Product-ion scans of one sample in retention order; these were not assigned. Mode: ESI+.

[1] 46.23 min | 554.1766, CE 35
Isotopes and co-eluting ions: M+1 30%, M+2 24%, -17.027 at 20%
masses: [287.191, 371.015, 429.133, 453.245, 473.147, 478.770, 491.224, 498.429, 508.478, 509.252, 517.420, 518.743, 525.109, 525.796, 535.356, 536.228, 536.962, 539.973]
heights: [6, 100, 3, 4, 6, 4, 15, 4, 8, 9, 8, 34, 4, 3, 28, 51, 7, 5]

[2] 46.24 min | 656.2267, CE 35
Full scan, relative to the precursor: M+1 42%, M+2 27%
masses: [191.207, 207.151, 223.133, 267.104, 281.210, 284.904, 355.200, 371.009, 428.946, 444.973, 592.497, 610.166, 637.142]
heights: [5, 10, 22, 12, 8, 3, 47, 100, 8, 31, 18, 4, 9]

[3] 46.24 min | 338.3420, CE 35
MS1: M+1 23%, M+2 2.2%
masses: [213.254, 255.283, 297.370, 304.289, 321.305, 322.333]
heights: [3, 4, 3, 75, 16, 100]

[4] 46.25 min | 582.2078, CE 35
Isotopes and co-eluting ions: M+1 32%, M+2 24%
masses: [223.071, 355.172, 371.057, 444.999, 518.375, 519.050]
heights: [5, 16, 100, 4, 4, 7]

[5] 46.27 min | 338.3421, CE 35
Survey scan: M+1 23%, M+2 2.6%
masses: [111.062, 121.152, 163.212, 191.203, 195.196, 198.240, 205.198, 226.216, 254.237, 268.308, 282.298, 296.113, 318.148, 320.750, 321.352]
heights: [4, 3, 6, 4, 3, 7, 4, 8, 6, 8, 5, 3, 3, 13, 100]

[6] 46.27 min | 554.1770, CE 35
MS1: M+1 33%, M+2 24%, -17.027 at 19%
masses: [223.248, 328.988, 355.270, 369.814, 370.960, 407.424, 427.520, 440.908, 472.758, 473.514, 491.320, 508.534, 509.333, 511.106, 518.667, 534.447, 535.512, 536.333, 537.100]
heights: [6, 4, 6, 3, 100, 6, 3, 3, 3, 10, 17, 11, 12, 3, 29, 10, 39, 67, 7]

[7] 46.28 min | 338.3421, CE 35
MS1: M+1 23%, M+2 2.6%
masses: [163.197, 185.224, 198.226, 212.172, 213.256, 283.344, 297.105, 321.292, 322.338]
heights: [3, 3, 4, 3, 3, 4, 3, 19, 100]

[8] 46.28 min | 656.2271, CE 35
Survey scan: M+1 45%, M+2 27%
masses: [207.060, 223.086, 267.036, 281.120, 296.912, 341.038, 355.136, 370.997, 388.933, 428.991, 444.931, 591.912, 592.624, 609.985, 611.186, 637.588]
heights: [12, 27, 12, 4, 9, 4, 53, 100, 5, 13, 46, 4, 9, 6, 3, 7]

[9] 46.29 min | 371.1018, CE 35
masses: [355.121]
heights: [100]

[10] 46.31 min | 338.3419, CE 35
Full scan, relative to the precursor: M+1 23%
masses: [109.122, 135.161, 149.186, 184.159, 191.244, 205.256, 212.249, 226.208, 233.283, 240.208, 254.309, 282.319, 303.377, 321.255]
heights: [3, 6, 7, 4, 4, 4, 5, 6, 4, 8, 8, 5, 79, 100]

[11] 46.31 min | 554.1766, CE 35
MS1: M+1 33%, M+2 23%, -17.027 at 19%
masses: [196.940, 270.246, 325.149, 327.185, 329.108, 342.184, 355.140, 371.182, 381.284, 473.384, 490.100, 491.468, 502.936, 505.258, 508.166, 509.264, 512.597, 518.299, 519.080, 535.332, 536.108, 537.047]
heights: [5, 6, 5, 7, 5, 5, 5, 100, 5, 19, 8, 39, 6, 5, 18, 35, 5, 15, 25, 36, 63, 32]

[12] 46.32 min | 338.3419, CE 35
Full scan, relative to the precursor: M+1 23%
masses: [135.138, 149.103, 163.192, 255.305, 269.303, 283.333, 304.369, 318.772, 321.303, 322.326]
heights: [3, 3, 4, 6, 4, 4, 62, 3, 18, 100]

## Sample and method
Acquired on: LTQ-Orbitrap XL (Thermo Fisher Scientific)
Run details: blank or medium control
Project: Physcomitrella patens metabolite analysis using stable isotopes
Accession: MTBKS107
